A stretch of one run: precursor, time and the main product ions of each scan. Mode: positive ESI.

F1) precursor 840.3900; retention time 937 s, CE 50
strong (>30%): 422.2361 654.3660 702.6422 767.4494

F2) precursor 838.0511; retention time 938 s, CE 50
strong (>30%): 94.9187 110.0714 149.0691 236.7940 523.2703 582.5533

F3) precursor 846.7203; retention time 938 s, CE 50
strong (>30%): 427.2756 654.3472 684.3526 758.8724 767.4442 768.4236 838.0348

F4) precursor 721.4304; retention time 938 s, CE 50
strong (>30%): 440.8538 619.8657 623.3646

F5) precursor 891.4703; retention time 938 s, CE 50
strong (>30%): 553.3090 654.3604 655.3607 749.4414 750.4352 767.4468 768.4473 769.4481 772.9177 866.5009
medium (5-30%): 400.1615 405.2230 412.2198 417.2081 538.2269 554.2996 586.3326 589.3610 594.3160 612.3820 613.3820 621.3582 636.3425 637.3270 709.3691 772.4249 775.4434 785.4157 813.4196 820.4996

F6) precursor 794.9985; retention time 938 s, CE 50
strong (>30%): 956.1844 1054.8684 1252.9690

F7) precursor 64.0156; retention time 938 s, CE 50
strong (>30%): 52.1100 53.3208 62.4725

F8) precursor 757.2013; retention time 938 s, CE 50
strong (>30%): 467.1867 538.2233 637.3384 654.3584 749.4505

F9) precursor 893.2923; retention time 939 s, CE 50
strong (>30%): 416.7570 546.2545 637.3276 654.3604 767.4490 893.2874

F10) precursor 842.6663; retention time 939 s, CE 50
strong (>30%): 767.4385 796.4077

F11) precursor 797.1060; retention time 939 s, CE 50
strong (>30%): 538.2286 553.3065 654.3577 655.3615 767.4377 768.4465 772.9282
medium (5-30%): 412.2240 466.2729 467.1886 524.2493 527.8008 542.2983 554.2877 636.8531 637.3245 656.3668 693.3837 706.4203 708.3497 749.4390 772.4209 774.4075

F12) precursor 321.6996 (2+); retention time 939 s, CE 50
strong (>30%): 70.0650 84.0806 127.0501 129.1021
medium (5-30%): 70.0287 72.0809 85.0398 91.1475 116.5712 121.1381 130.0873 147.1129 155.0452 179.6303 203.5294 226.1552 246.1814 325.2241 471.3284

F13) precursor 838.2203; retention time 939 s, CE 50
strong (>30%): 1044.9294 1831.3914

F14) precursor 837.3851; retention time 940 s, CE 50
strong (>30%): 110.0711
medium (5-30%): 161.7187

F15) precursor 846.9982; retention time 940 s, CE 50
strong (>30%): 503.7185 767.4443

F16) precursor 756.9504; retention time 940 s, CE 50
strong (>30%): 467.1915 479.7768 654.3554

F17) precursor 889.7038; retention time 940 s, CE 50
strong (>30%): 966.6458 1002.0852

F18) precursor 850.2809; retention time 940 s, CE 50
strong (>30%): 410.2083 512.1594 553.3102 613.0899 654.3650 655.3549 767.4391

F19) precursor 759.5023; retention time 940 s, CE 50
strong (>30%): 654.3479 744.5682

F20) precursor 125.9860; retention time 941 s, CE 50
strong (>30%): 51.5880 108.0448 110.3527 116.9290

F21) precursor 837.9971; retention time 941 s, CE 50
strong (>30%): 110.0711 196.7867 294.9579 543.5742

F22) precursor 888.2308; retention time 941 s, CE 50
strong (>30%): 110.0713 120.0809
medium (5-30%): 129.1024 184.0893

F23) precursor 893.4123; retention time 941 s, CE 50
strong (>30%): 400.1634 453.2289 654.3515 767.4469 820.4695

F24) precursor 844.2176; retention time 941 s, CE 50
strong (>30%): 593.3336 604.3518 654.3591 693.3783 767.4540 819.9595

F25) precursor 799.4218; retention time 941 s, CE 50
strong (>30%): 467.1865 538.2357 619.8423 654.3546 693.3967 767.4389

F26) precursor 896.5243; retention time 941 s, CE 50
strong (>30%): 407.2093 553.3066 654.3675 767.4370 805.4675 807.3911

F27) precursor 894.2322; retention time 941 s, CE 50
strong (>30%): 654.3625 768.4531 890.0597

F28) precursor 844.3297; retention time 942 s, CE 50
strong (>30%): 654.3468 726.3788 767.4473 768.4423

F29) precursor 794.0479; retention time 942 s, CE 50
strong (>30%): 110.0715 163.4775 165.3094 185.2864 228.4163 228.4404 275.6199 385.6167 453.1029

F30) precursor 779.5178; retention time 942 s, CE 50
strong (>30%): 412.5403 523.0649 725.9323

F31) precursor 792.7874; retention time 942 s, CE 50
strong (>30%): 110.0719 209.9761 247.8289 322.1163

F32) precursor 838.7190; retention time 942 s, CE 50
strong (>30%): 110.0708 120.0810 129.1023
medium (5-30%): 120.3708 122.6716 219.4161 267.3520

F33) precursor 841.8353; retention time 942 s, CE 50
strong (>30%): 484.2887 553.3070 637.3279 654.3557 655.3617 656.3662 749.4398 767.4391 768.4485 772.4237
medium (5-30%): 417.2116 445.2056 453.2108 463.2603 467.1885 471.2644 524.2457 538.2225 546.2628 554.2993 621.3453 636.8444 667.3541 693.3906 750.4313 791.4149 807.4290 820.4811 821.4904 839.4558

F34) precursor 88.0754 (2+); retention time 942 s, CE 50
strong (>30%): 70.0652 88.0756
medium (5-30%): 40.7633 41.2070 43.0178 49.7435 68.7258 95.9291 107.0751 141.3433

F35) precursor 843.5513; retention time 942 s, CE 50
strong (>30%): 466.2785 654.3564 767.4399

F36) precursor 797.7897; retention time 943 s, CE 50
strong (>30%): 400.1644 637.3303 654.3636 655.3632 726.3964 749.4496 767.4482 769.4470

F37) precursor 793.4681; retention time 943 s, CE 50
strong (>30%): 88.2173 93.2094 94.3743 182.1867 228.4210 241.1761

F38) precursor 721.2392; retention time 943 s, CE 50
strong (>30%): 462.0787

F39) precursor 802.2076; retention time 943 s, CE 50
strong (>30%): 410.9143 533.8674

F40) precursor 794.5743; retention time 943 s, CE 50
strong (>30%): 109.0344 110.0716 199.8778 221.8243 425.4264

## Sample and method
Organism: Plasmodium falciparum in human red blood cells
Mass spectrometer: Thermo Orbitrap Exploris 240
Time: 8 h
Treatment: vehicle (DMSO)
Strain: PfD7-GFP
Health: infected
Material: red blood cells
Run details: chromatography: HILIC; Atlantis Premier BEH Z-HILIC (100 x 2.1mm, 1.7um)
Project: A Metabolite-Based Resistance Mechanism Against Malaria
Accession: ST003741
